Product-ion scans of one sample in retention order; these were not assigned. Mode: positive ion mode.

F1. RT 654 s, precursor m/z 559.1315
peakList = [(56.0479, 3), (74.0970, 5), (124.8348, 4), (127.8748, 4), (190.0994, 4), (218.0215, 4), (218.0297, 28), (271.2835, 4), (297.8552, 4), (303.3242, 6), (358.8246, 4), (383.7091, 4), (544.3694, 5), (559.1315, 100)]

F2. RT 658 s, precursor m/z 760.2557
peakList = [(57.0706, 13), (74.0970, 100), (89.0602, 7), (125.0963, 4), (133.0861, 4), (303.3237, 2), (303.3331, 2)]

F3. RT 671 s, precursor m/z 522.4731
peakList = [(57.0706, 8), (74.0970, 100), (140.9643, 2), (216.7719, 2), (216.7766, 19), (216.7830, 13), (303.3241, 4), (343.2963, 2), (369.2973, 4)]

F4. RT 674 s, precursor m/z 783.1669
peakList = [(74.0970, 16), (87.0175, 5), (87.0189, 2), (87.0922, 12), (91.0579, 2), (173.9974, 2), (197.9206, 2), (224.2578, 4), (303.3260, 3), (445.4956, 2), (470.9918, 2), (562.5459, 2), (626.9164, 2), (783.1667, 100)]

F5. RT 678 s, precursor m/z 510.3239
peakList = [(57.0705, 8), (74.0970, 100), (105.0300, 2), (184.1573, 2), (217.1299, 4), (217.1338, 14), (217.1402, 15), (252.1985, 2), (293.3618, 3), (303.3289, 10), (310.2268, 2), (409.2657, 3), (444.4355, 3), (493.7551, 2)]

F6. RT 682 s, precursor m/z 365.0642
peakList = [(57.0706, 11), (74.0970, 100), (94.9587, 2), (113.1385, 2), (133.0124, 2), (159.9982, 3), (217.2082, 5), (217.2150, 19), (303.3245, 6), (343.6920, 2)]

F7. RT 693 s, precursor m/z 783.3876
peakList = [(60.0814, 5), (224.2520, 6), (224.2579, 16), (264.8536, 6), (299.1588, 6), (389.0276, 5), (479.2975, 6), (495.2683, 13), (513.2798, 13), (535.2612, 15), (697.3883, 7), (715.4003, 100), (731.0127, 5), (737.3824, 46)]

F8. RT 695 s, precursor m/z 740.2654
peakList = [(316.0187, 30), (317.0266, 38), (318.0343, 34), (438.0923, 38), (439.0998, 40), (467.0948, 24), (468.1020, 25), (594.2076, 42), (595.2153, 34), (648.2168, 32), (680.2433, 100), (681.2514, 57), (708.2374, 25), (740.2644, 68)]

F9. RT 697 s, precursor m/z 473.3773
peakList = [(57.0705, 7), (58.9189, 4), (64.9780, 9), (74.0970, 100), (91.0632, 4), (104.9274, 4), (126.8361, 4), (131.9105, 4), (132.9874, 5), (303.3247, 18), (304.9644, 4), (318.0616, 4), (366.3395, 4), (436.0698, 5)]

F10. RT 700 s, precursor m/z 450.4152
peakList = [(57.0706, 12), (64.9781, 3), (66.9431, 3), (74.0970, 100), (92.0618, 2), (94.0400, 3), (156.0827, 3), (174.9692, 3), (202.1315, 3), (219.1839, 15), (219.9748, 3), (303.3283, 6), (324.3073, 3), (357.0143, 3)]

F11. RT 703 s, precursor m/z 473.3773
peakList = [(51.9677, 5), (57.0706, 9), (59.8887, 5), (64.9780, 15), (74.0970, 100), (90.9771, 7), (104.1030, 5), (123.1257, 5), (128.0688, 6), (132.9874, 12), (159.9980, 7), (297.2244, 6), (303.3274, 20), (464.0864, 6)]

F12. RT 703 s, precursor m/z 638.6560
peakList = [(57.0705, 5), (64.9780, 4), (74.0970, 36), (89.0602, 3), (159.9981, 6), (224.2482, 5), (281.2950, 24), (282.2791, 100), (283.2625, 3), (299.3057, 19), (309.3265, 21), (310.3103, 94), (327.3367, 20), (565.5665, 11)]

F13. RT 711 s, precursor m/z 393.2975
peakList = [(53.9129, 4), (74.0970, 13), (90.9771, 5), (111.9271, 4), (186.1204, 5), (227.7865, 4), (281.1722, 4), (291.1764, 4), (303.3254, 13), (372.9599, 4), (393.2973, 100)]

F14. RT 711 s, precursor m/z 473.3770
peakList = [(64.9780, 23), (74.0970, 100), (90.9771, 10), (97.0817, 8), (117.9468, 9), (132.9874, 19), (138.1601, 9), (159.9783, 9), (256.1853, 8), (303.3241, 8), (303.3322, 12), (345.1158, 10), (409.3242, 8), (471.2216, 9)]

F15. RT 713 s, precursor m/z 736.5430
peakList = [(57.0706, 12), (64.9780, 2), (74.0970, 100), (327.0782, 3), (383.1406, 5), (439.2034, 7), (495.2658, 12), (551.3288, 6), (607.3908, 5)]

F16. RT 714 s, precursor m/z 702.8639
peakList = [(74.0970, 3), (89.0601, 3), (90.9771, 74), (158.9641, 62), (226.9515, 100), (303.3252, 3), (362.9262, 5)]

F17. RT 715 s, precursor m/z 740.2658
peakList = [(57.0706, 16), (74.0970, 100), (303.3293, 24), (316.0192, 16), (317.0274, 30), (318.0349, 31), (438.0921, 14), (439.1000, 26), (468.1028, 14), (594.2065, 18), (595.2147, 17), (680.2442, 48), (681.2527, 25), (740.2646, 40)]

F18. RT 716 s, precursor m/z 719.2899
peakList = [(295.0453, 19), (296.0535, 19), (303.3268, 12), (417.1169, 12), (418.1247, 11), (446.1208, 15), (475.1592, 9), (504.1622, 10), (573.2320, 41), (574.2408, 100), (633.2532, 14), (659.2661, 44), (660.2775, 78), (719.2863, 47)]

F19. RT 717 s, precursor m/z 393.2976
peakList = [(74.0971, 13), (76.0321, 5), (127.1143, 5), (198.2394, 5), (278.2260, 5), (281.1724, 8), (303.3289, 25), (316.7197, 5), (316.8396, 5), (339.9500, 5), (363.7885, 5), (390.0662, 5), (393.2975, 100)]

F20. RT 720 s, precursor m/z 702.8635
peakList = [(74.0970, 4), (90.9771, 75), (158.9641, 68), (226.9515, 100), (294.9389, 2), (303.3298, 3), (362.9261, 6)]

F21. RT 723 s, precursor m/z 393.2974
peakList = [(60.0649, 4), (64.9780, 5), (87.9834, 4), (89.8856, 5), (119.9304, 5), (120.9730, 6), (149.1245, 4), (186.0396, 5), (224.2477, 12), (243.1364, 5), (281.1721, 8), (293.1777, 6), (303.3246, 5), (393.2969, 100)]

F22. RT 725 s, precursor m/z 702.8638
peakList = [(74.0970, 4), (90.9771, 68), (158.9641, 61), (226.9515, 100), (294.9390, 2), (362.9262, 5)]

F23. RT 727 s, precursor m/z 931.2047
peakList = [(64.9781, 4), (90.9771, 5), (104.9814, 3), (226.9514, 4), (254.1951, 3), (274.3349, 3), (303.3221, 10), (303.3332, 11), (714.8004, 3), (719.9537, 4), (723.8201, 3), (795.7902, 3), (838.3558, 3), (931.2039, 100)]

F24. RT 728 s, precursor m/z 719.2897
peakList = [(64.9781, 11), (90.9771, 13), (207.0993, 15), (295.0454, 20), (296.0534, 24), (303.3302, 21), (417.1175, 15), (446.1201, 14), (573.2307, 46), (574.2408, 100), (633.2516, 14), (659.2660, 46), (660.2772, 82), (719.2864, 46)]

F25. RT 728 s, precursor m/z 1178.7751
peakList = [(90.9771, 26), (158.9641, 38), (224.2527, 3), (226.9514, 100), (294.9390, 5), (362.9261, 29), (430.9137, 32), (498.9011, 8), (566.8879, 3)]

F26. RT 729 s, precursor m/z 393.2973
peakList = [(61.0699, 6), (74.0971, 8), (107.8604, 6), (115.9436, 6), (120.9875, 6), (218.2101, 6), (218.2135, 29), (218.2201, 33), (222.7433, 6), (223.1042, 6), (282.3203, 7), (303.3270, 16), (323.3500, 6), (393.2970, 100)]

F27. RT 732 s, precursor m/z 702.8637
peakList = [(90.9771, 65), (158.9641, 61), (217.7851, 4), (226.9514, 100), (294.9389, 2), (362.9264, 4)]

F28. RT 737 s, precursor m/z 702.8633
peakList = [(90.9771, 69), (158.9641, 60), (226.9514, 100), (362.9261, 5)]

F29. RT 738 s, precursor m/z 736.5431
peakList = [(57.0705, 11), (64.9781, 4), (74.0970, 100), (90.9771, 13), (158.9640, 6), (159.9978, 3), (224.2432, 4), (224.2489, 4), (226.9513, 8), (383.1407, 5), (439.2028, 6), (495.2666, 10), (551.3281, 6), (607.3899, 4)]

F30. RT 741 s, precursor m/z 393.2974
peakList = [(53.9349, 6), (74.0970, 7), (114.0069, 6), (152.0052, 5), (180.0969, 5), (224.2429, 9), (224.2489, 13), (232.7918, 6), (279.8528, 7), (281.1722, 7), (335.9646, 6), (369.3941, 7), (375.3935, 6), (393.2970, 100)]

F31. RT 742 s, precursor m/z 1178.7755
peakList = [(90.9771, 23), (158.9641, 38), (226.9514, 100), (294.9388, 5), (303.3318, 4), (362.9261, 25), (430.9136, 30), (498.9013, 5), (566.8874, 3)]

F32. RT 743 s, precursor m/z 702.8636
peakList = [(90.9771, 61), (158.9641, 56), (226.9515, 100), (294.9388, 3), (362.9261, 5)]

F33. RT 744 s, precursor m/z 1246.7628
peakList = [(90.9771, 23), (158.9641, 34), (218.2157, 6), (218.2223, 4), (226.9514, 100), (294.9388, 7), (303.3224, 2), (362.9261, 31), (430.9135, 32), (498.9011, 7), (566.8887, 5)]

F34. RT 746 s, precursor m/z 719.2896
peakList = [(90.9772, 21), (158.9641, 23), (226.9514, 31), (295.0450, 19), (296.0532, 22), (303.3276, 36), (417.1174, 15), (446.1202, 15), (504.1609, 12), (573.2319, 50), (574.2408, 100), (659.2659, 47), (660.2776, 76), (719.2863, 55)]

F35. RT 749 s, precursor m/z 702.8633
peakList = [(90.9771, 68), (158.9641, 61), (226.9514, 100), (294.9385, 2), (362.9260, 5)]

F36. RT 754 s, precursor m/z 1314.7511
peakList = [(90.9771, 20), (158.9641, 32), (226.9515, 100), (294.9388, 5), (303.3300, 3), (362.9262, 27), (430.9136, 32), (498.9011, 11), (566.8887, 8), (634.8758, 3), (702.8640, 2)]

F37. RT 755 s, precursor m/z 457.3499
peakList = [(58.0377, 2), (64.9780, 3), (74.0970, 7), (171.0138, 3), (184.8889, 3), (184.9800, 6), (204.0928, 2), (211.0968, 2), (224.2518, 7), (234.1041, 2), (252.8761, 3), (292.2453, 2), (388.1340, 3), (457.3496, 100)]

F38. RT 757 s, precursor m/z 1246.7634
peakList = [(90.9771, 20), (158.9641, 33), (218.2265, 7), (226.9514, 100), (294.9386, 6), (362.9261, 26), (430.9135, 30), (498.9009, 11), (566.8878, 6)]

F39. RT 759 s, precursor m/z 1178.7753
peakList = [(90.9771, 26), (158.9640, 39), (226.9514, 100), (294.9386, 6), (303.3230, 3), (362.9260, 30), (430.9134, 32), (498.9007, 7), (566.8889, 4)]

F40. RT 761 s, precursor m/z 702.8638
peakList = [(90.9771, 76), (158.9641, 62), (226.9514, 100), (294.9390, 2), (362.9261, 5)]

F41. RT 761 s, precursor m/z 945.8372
peakList = [(90.9771, 63), (129.9876, 64), (158.9642, 66), (197.9749, 25), (224.2475, 16), (226.9514, 100), (265.9622, 99), (362.9263, 18), (401.9366, 20), (469.9253, 10), (574.2216, 6), (590.1394, 9), (677.2219, 7), (809.1132, 6)]

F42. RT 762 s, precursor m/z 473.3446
peakList = [(64.9780, 8), (74.0970, 6), (132.9873, 9), (171.1288, 2), (216.8032, 6), (216.8121, 27), (216.8168, 4), (246.9546, 2), (303.3300, 11), (303.8146, 3), (310.9470, 2), (379.9351, 2), (390.7186, 2), (473.3448, 100)]

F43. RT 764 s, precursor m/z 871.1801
peakList = [(90.9771, 61), (143.0724, 5), (158.9641, 47), (190.9700, 9), (223.8834, 5), (226.9515, 100), (255.2007, 5), (303.3300, 29), (326.9455, 6), (362.9259, 8), (576.1183, 5), (588.2304, 5), (719.1739, 5), (839.4064, 5)]

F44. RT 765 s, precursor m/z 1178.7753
peakList = [(90.9771, 24), (158.9641, 35), (226.9515, 100), (294.9388, 6), (303.3262, 3), (362.9261, 27), (430.9136, 27), (498.9011, 6), (566.8882, 4)]

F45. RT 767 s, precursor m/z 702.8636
peakList = [(90.9771, 69), (158.9641, 60), (226.9515, 100), (294.9390, 3), (362.9261, 4)]

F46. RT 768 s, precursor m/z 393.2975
peakList = [(64.9781, 8), (74.0970, 13), (83.0955, 6), (132.9876, 6), (221.9141, 5), (246.0831, 6), (279.2017, 5), (297.8268, 6), (303.3268, 11), (345.1861, 7), (393.2974, 100)]

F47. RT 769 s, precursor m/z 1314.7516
peakList = [(90.9771, 19), (158.9641, 31), (218.9969, 5), (226.9514, 100), (294.9389, 5), (362.9260, 29), (430.9135, 35), (498.9007, 13), (566.8887, 6), (634.8762, 3), (702.8634, 2)]

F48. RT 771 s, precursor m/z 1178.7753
peakList = [(90.9771, 25), (158.9641, 35), (226.9514, 100), (294.9388, 7), (303.3328, 3), (362.9260, 28), (430.9136, 32), (498.9012, 8), (566.8887, 5)]

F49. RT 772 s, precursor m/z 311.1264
peakList = [(90.9771, 2), (106.9509, 2), (142.9386, 100), (175.0343, 21), (303.3292, 3), (311.1263, 49)]

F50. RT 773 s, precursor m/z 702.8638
peakList = [(90.9771, 73), (158.9641, 64), (226.9514, 100), (294.9390, 2), (362.9261, 6)]

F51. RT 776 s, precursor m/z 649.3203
peakList = [(67.9508, 2), (90.9771, 5), (142.9387, 3), (158.9640, 4), (225.1431, 2), (238.2785, 2), (299.3275, 2), (303.3268, 18), (351.0534, 2), (442.6820, 2), (472.8696, 2), (507.5540, 2), (529.3710, 15), (649.3202, 100)]

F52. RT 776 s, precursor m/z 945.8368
peakList = [(90.9771, 55), (129.9877, 74), (158.9641, 59), (197.9751, 17), (224.2484, 12), (226.9514, 91), (253.8718, 5), (265.9622, 100), (303.3259, 5), (362.9261, 14), (392.7065, 5), (401.9373, 22), (430.9135, 7), (469.9235, 5)]

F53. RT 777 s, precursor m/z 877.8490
peakList = [(62.9824, 7), (90.9771, 58), (129.9877, 72), (158.9641, 47), (197.9751, 22), (198.9568, 7), (224.2487, 7), (226.9515, 97), (265.9623, 100), (333.9499, 6), (362.9262, 13), (401.9368, 15), (430.9144, 6), (710.2569, 5)]

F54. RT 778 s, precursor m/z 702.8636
peakList = [(90.9771, 67), (158.9641, 59), (226.9514, 100), (294.9388, 3), (362.9261, 5)]

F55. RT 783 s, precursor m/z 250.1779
peakList = [(53.0113, 5), (98.0141, 5), (115.9847, 5), (129.0494, 5), (141.8247, 5), (154.8173, 5), (224.2494, 13), (250.1777, 100)]

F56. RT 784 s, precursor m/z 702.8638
peakList = [(90.9771, 67), (158.9641, 60), (226.9515, 100), (294.9388, 2), (362.9262, 5)]

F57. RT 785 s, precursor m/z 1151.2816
peakList = [(90.9771, 7), (127.9187, 4), (158.9640, 5), (159.9981, 13), (224.2514, 5), (226.9512, 14), (227.1456, 3), (250.0538, 3), (265.9622, 5), (401.9389, 3), (692.2446, 3), (796.5204, 3), (1024.2744, 3), (1151.2816, 100)]

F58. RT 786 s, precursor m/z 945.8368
peakList = [(90.9771, 54), (129.9877, 73), (158.9641, 56), (197.9751, 18), (198.9564, 8), (224.2501, 7), (224.2559, 6), (226.9514, 96), (265.9623, 100), (313.1947, 5), (362.9261, 15), (401.9373, 19), (469.9250, 6), (563.0763, 5)]

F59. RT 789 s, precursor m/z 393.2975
peakList = [(59.0015, 6), (64.9781, 7), (74.0971, 16), (120.9874, 8), (122.9212, 6), (127.8567, 7), (170.1903, 6), (173.7916, 5), (281.1725, 10), (303.3296, 37), (345.7915, 6), (347.3647, 6), (349.9316, 6), (393.2975, 100)]

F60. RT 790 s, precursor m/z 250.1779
peakList = [(52.8965, 6), (55.9825, 6), (59.9977, 6), (81.0704, 7), (107.0091, 6), (121.9958, 6), (133.9012, 7), (160.9847, 6), (204.1315, 6), (224.2469, 13), (224.2531, 13), (250.1778, 100)]

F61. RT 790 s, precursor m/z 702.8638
peakList = [(90.9771, 69), (158.9642, 56), (217.1137, 2), (226.9515, 100), (294.9389, 3), (362.9262, 5)]

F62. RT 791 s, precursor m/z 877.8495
peakList = [(90.9772, 50), (129.9877, 59), (158.9641, 43), (197.9748, 14), (224.2540, 9), (226.9516, 82), (265.9624, 100), (294.9387, 6), (303.3279, 5), (333.9496, 4), (362.9255, 12), (401.9370, 9), (590.1393, 4), (680.5590, 4)]

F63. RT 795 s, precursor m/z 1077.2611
peakList = [(90.9771, 19), (158.9641, 15), (159.9980, 5), (226.9514, 30), (294.9393, 2), (295.9731, 1), (303.3214, 2), (303.3319, 6), (362.9258, 7), (430.9138, 5), (498.9021, 2), (566.8895, 2), (702.8625, 1), (1077.2623, 100)]

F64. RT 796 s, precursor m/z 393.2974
peakList = [(52.9187, 6), (55.0143, 6), (64.9781, 12), (74.0970, 7), (80.1032, 6), (93.0883, 6), (120.9873, 8), (127.8942, 6), (184.1199, 6), (275.9963, 6), (281.1717, 6), (303.3286, 68), (326.8531, 6), (393.2973, 100)]

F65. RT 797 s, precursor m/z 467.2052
peakList = [(51.9111, 4), (62.9824, 34), (198.9648, 99), (224.9441, 3), (242.9546, 43), (311.0898, 49), (355.0797, 74), (467.2050, 100)]

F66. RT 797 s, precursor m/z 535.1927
peakList = [(51.9111, 4), (62.9824, 9), (198.9648, 41), (216.8337, 3), (242.9546, 19), (311.0898, 24), (355.0797, 38), (467.2049, 100)]

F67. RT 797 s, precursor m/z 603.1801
peakList = [(51.9111, 4), (62.9824, 9), (198.9648, 38), (242.9546, 17), (311.0899, 23), (355.0797, 35), (467.2050, 100)]

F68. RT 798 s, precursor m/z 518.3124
peakList = [(57.0706, 9), (64.0165, 3), (71.0862, 5), (74.0970, 38), (202.9621, 97), (220.9727, 100), (235.1304, 4), (243.9888, 3), (315.0872, 4), (333.0977, 28), (445.2232, 6)]

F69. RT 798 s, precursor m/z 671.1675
peakList = [(51.9111, 4), (62.9824, 5), (198.9648, 25), (242.9547, 11), (311.0899, 14), (355.0797, 25), (467.2049, 100)]

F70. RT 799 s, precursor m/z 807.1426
peakList = [(198.9648, 14), (242.9547, 6), (311.0898, 10), (355.0797, 19), (467.2050, 100)]

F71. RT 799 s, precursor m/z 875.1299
peakList = [(198.9648, 12), (242.9546, 8), (311.0899, 9), (355.0797, 18), (467.2049, 100)]

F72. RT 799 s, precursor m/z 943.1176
peakList = [(198.9649, 12), (242.9545, 6), (303.3289, 5), (311.0900, 9), (355.0797, 18), (467.2051, 100), (603.1797, 3)]

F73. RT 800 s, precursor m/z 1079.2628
peakList = [(90.9772, 5), (119.9166, 3), (158.9643, 2), (198.9649, 8), (226.9516, 4), (242.9550, 4), (303.3310, 12), (311.0896, 7), (355.0795, 16), (467.2049, 100), (603.1806, 6), (1079.2622, 87)]

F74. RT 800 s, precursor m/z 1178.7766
peakList = [(90.9771, 28), (158.9641, 36), (226.9515, 100), (294.9389, 6), (303.3275, 5), (362.9262, 28), (430.9138, 31), (467.2057, 3), (498.9010, 7), (566.8889, 2)]

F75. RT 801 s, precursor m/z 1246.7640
peakList = [(90.9771, 22), (158.9641, 37), (226.9515, 100), (294.9388, 6), (362.9261, 30), (430.9137, 38), (467.2051, 3), (498.9010, 9), (566.8882, 5), (634.8762, 2)]

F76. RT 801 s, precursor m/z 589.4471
peakList = [(57.0706, 6), (74.0970, 100), (218.9590, 11), (218.9641, 2), (303.3289, 4), (385.1779, 6)]

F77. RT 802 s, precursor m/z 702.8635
peakList = [(90.9771, 68), (158.9641, 58), (226.9514, 100), (294.9388, 3), (362.9261, 5)]

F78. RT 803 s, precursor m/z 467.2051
peakList = [(51.9110, 4), (62.9824, 30), (74.0970, 2), (198.9647, 86), (217.1738, 10), (224.9439, 4), (242.9545, 32), (303.3278, 4), (311.0898, 44), (355.0795, 73), (385.2921, 2), (467.2047, 100)]

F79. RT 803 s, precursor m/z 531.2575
peakList = [(59.0279, 4), (90.9771, 6), (107.0082, 1), (142.9386, 11), (158.9641, 3), (190.9701, 1), (226.9517, 1), (239.0866, 1), (265.1022, 1), (363.2479, 1), (411.3078, 13), (427.3024, 2), (451.3004, 5), (531.2572, 100)]

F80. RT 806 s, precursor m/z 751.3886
peakList = [(74.0970, 3), (142.9388, 2), (149.1406, 2), (218.9825, 2), (226.9517, 2), (275.9279, 2), (303.3255, 13), (412.2780, 2), (543.3906, 2), (617.4630, 2), (619.6779, 2), (631.4391, 23), (720.6578, 2), (751.3883, 100)]

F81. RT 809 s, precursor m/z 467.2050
peakList = [(51.9112, 4), (62.9824, 28), (180.2243, 3), (190.7984, 3), (198.9648, 94), (224.2636, 10), (224.9439, 7), (242.9482, 6), (242.9546, 40), (268.0092, 4), (303.3282, 5), (311.0897, 46), (355.0796, 65), (467.2050, 100)]

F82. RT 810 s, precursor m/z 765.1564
peakList = [(60.9461, 5), (74.0971, 35), (85.0163, 6), (90.9771, 8), (105.9581, 5), (111.0731, 5), (158.9641, 6), (167.0253, 5), (167.8506, 5), (224.9662, 5), (303.3265, 24), (330.1929, 5), (729.7330, 6), (765.1559, 100)]

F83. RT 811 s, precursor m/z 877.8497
peakList = [(90.9771, 60), (129.9877, 60), (158.9641, 47), (159.9982, 5), (190.8847, 4), (197.9752, 21), (224.2505, 4), (224.2562, 8), (226.9514, 91), (265.9623, 100), (292.1422, 4), (362.9260, 7), (401.9369, 15), (625.9746, 5)]

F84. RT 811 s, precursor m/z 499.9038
peakList = [(90.9771, 42), (91.9804, 6), (158.9641, 21), (159.9675, 7), (159.9981, 100), (218.2238, 8), (218.2305, 3), (226.9514, 12), (227.9548, 7), (295.9728, 4), (303.3277, 3)]

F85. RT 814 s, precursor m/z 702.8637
peakList = [(90.9771, 70), (158.9641, 61), (226.9515, 100), (294.9389, 3), (362.9262, 6)]

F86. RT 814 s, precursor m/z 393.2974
peakList = [(54.9156, 5), (55.0387, 6), (120.9873, 12), (126.0438, 6), (180.1012, 6), (224.2586, 14), (273.0404, 6), (303.3293, 10), (319.1084, 6), (386.8701, 7), (393.2975, 100)]

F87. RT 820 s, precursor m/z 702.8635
peakList = [(90.9771, 73), (158.9641, 61), (226.9515, 100), (294.9390, 3), (362.9262, 5)]

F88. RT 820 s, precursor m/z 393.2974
peakList = [(64.9781, 6), (74.0970, 6), (142.1632, 4), (158.8184, 4), (212.2502, 5), (281.1725, 8), (303.3301, 20), (371.8505, 4), (393.2975, 100)]

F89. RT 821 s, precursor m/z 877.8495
peakList = [(62.9824, 4), (90.9771, 50), (129.9877, 67), (158.9641, 57), (197.9751, 19), (198.9568, 4), (226.9515, 81), (265.9624, 100), (294.2025, 4), (294.9388, 5), (303.3283, 5), (362.9264, 10), (401.9372, 18), (676.4120, 4)]

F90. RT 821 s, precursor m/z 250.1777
peakList = [(81.0704, 10), (89.0067, 5), (161.1429, 6), (178.8103, 5), (250.1777, 100)]

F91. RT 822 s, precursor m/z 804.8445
peakList = [(58.0700, 5), (58.9860, 5), (90.9771, 86), (158.9641, 62), (159.9981, 9), (161.1994, 5), (200.7887, 5), (224.2566, 13), (226.9515, 100), (289.0064, 6), (303.3271, 6), (362.9259, 17), (430.9134, 11), (784.3145, 7)]

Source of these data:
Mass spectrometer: Q Exactive HF
Preparation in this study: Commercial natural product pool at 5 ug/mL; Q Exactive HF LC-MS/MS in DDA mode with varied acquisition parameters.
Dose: 5 ug/mL
Method: DDA, MS2 resolution 60K
Material: commercial natural products pool
Dataset: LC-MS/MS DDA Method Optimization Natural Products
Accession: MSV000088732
